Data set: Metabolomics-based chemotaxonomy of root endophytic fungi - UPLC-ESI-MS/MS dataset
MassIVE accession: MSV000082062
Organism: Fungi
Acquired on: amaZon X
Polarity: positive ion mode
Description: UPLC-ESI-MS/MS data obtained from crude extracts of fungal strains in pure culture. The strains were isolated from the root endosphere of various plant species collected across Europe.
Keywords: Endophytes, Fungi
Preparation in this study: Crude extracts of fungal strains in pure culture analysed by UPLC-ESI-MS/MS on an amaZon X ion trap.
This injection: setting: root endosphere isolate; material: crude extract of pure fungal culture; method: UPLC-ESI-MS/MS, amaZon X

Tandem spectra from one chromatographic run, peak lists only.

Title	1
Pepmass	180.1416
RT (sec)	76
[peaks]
#1 120.027: 100
#2 134.021: 6
#3 147.896: 8
#4 150.147: 12
#5 153.014: 81
#6 155.990: 20
#7 159.863: 84
#8 160.102: 7
#9 160.991: 18
#10 161.889: 54
#11 163.006: 56
#12 177.989: 8

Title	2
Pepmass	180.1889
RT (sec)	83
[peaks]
#1 119.996: 46
#2 136.959: 24
#3 147.868: 10
#4 152.986: 100
#5 153.928: 16
#6 158.860: 10
#7 159.842: 45
#8 160.869: 10
#9 161.144: 29
#10 164.116: 21
#11 164.834: 23

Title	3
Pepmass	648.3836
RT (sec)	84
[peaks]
#1 321.916: 5
#2 332.980: 4
#3 333.954: 4
#4 334.919: 17
#5 360.896: 4
#6 361.968: 7
#7 362.943: 6
#8 364.964: 17
#9 379.988: 4
#10 391.946: 100
#11 392.969: 21
#12 489.020: 4
#13 520.009: 9
#14 520.994: 6

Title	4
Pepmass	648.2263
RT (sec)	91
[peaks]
#1 311.886: 7
#2 321.893: 6
#3 333.065: 6
#4 334.062: 8
#5 334.946: 24
#6 361.934: 11
#7 362.955: 11
#8 364.952: 20
#9 389.924: 6
#10 391.961: 100
#11 392.942: 25
#12 519.061: 6
#13 520.010: 8
#14 617.115: 6

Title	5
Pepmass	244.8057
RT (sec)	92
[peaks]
#1 120.057: 18
#2 135.029: 4
#3 164.886: 2
#4 167.024: 10
#5 174.928: 2
#6 183.014: 100
#7 184.098: 9
#8 185.074: 2
#9 210.988: 4
#10 215.034: 4
#11 217.090: 15
#12 226.047: 3
#13 227.015: 2
#14 228.959: 2

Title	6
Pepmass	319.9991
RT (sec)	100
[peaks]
#1 162.010: 20
#2 189.979: 14
#3 211.084: 11
#4 212.057: 4
#5 259.080: 4
#6 265.103: 4
#7 272.037: 4
#8 283.155: 6
#9 288.070: 6
#10 290.078: 100
#11 290.958: 4
#12 300.207: 14
#13 301.107: 37
#14 302.075: 17

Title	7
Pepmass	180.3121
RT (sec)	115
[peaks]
#1 108.957: 13
#2 120.089: 65
#3 137.169: 21
#4 147.935: 16
#5 148.080: 11
#6 148.959: 49
#7 152.994: 100
#8 158.928: 14
#9 159.898: 10
#10 160.941: 24
#11 161.129: 6
#12 161.928: 9

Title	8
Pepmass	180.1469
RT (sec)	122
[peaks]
#1 119.985: 28
#2 123.084: 37
#3 138.008: 27
#4 146.958: 9
#5 147.926: 17
#6 152.993: 31
#7 158.856: 36
#8 159.881: 100
#9 160.910: 32
#10 163.865: 11
#11 177.856: 24

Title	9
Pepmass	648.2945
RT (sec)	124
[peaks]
#1 321.939: 6
#2 332.934: 6
#3 333.981: 12
#4 334.936: 23
#5 335.966: 7
#6 361.926: 14
#7 364.979: 20
#8 366.010: 6
#9 389.943: 6
#10 391.959: 100
#11 392.930: 30
#12 520.108: 7
#13 520.992: 8
#14 617.090: 7

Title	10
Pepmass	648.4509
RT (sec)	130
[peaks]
#1 310.940: 7
#2 319.993: 5
#3 333.952: 9
#4 334.960: 23
#5 352.013: 5
#6 361.968: 9
#7 362.932: 9
#8 364.967: 23
#9 391.913: 100
#10 392.955: 21
#11 520.003: 8
#12 521.052: 5
#13 617.043: 5
#14 629.234: 5

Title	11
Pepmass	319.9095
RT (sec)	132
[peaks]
#1 159.995: 5
#2 161.965: 18
#3 189.982: 15
#4 231.050: 5
#5 272.089: 9
#6 273.961: 4
#7 286.987: 4
#8 288.741: 4
#9 290.074: 100
#10 291.043: 6
#11 300.193: 10
#12 301.081: 22
#13 304.904: 4
#14 305.984: 4

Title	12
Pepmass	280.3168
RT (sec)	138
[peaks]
#1 120.019: 4
#2 147.997: 3
#3 153.030: 12
#4 154.053: 2
#5 180.024: 100
#6 180.976: 4
#7 182.032: 11
#8 207.130: 2
#9 230.138: 3
#10 248.034: 3
#11 249.099: 4
#12 252.052: 3
#13 263.175: 2
